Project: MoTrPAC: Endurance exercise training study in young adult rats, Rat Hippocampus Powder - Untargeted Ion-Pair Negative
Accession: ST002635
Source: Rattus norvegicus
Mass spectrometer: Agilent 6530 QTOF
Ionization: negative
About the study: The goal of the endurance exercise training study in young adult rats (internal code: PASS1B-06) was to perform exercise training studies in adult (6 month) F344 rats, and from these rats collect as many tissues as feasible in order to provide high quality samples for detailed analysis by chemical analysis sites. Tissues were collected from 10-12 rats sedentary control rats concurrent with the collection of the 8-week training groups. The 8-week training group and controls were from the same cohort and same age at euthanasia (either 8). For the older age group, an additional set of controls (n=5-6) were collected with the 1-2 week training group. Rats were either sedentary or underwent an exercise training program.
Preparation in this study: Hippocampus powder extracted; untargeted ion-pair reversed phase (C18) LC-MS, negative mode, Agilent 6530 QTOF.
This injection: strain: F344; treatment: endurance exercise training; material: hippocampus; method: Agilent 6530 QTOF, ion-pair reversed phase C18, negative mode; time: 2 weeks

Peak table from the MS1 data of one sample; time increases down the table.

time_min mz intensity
16.08 589.194 1.7e3
16.08 586.530 1.3e3
16.08 945.576 1.1e3
16.08 700.433 1.1e3
16.10 425.188 3.1e3
16.10 437.144 1.7e3
16.10 586.220 1.7e3
16.10 590.347 1.2e3
16.10 928.545 9.9e2
16.11 951.280 1.1e3
16.11 1036.257 9.5e2
16.13 608.394 3.6e3
16.13 866.301 1.3e3
16.13 510.166 1.3e3
16.13 696.347 1.2e3
16.13 781.321 1.1e3
16.15 904.553 2.0e3
16.15 641.473 1.5e3
16.15 528.474 1.2e3
16.16 559.471 3.5e3
16.16 907.532 2.9e3
16.16 669.458 1.3e3
16.18 537.489 2.5e3
16.18 732.453 1.7e3
16.18 495.294 1.3e3
16.18 604.362 1.2e3
16.18 706.428 9.8e2
16.20 451.204 2.7e3
16.20 804.615 2.2e3
16.20 668.491 1.3e3
16.20 886.577 1.2e3
16.20 709.404 1.2e3
16.20 463.160 1.1e3
16.20 612.235 9.6e2
16.21 445.256 4.4e3
16.21 635.502 3.4e3
16.21 416.242 3.1e3
16.21 670.464 2.3e3
16.21 530.232 2.2e3
16.21 953.041 1.8e3
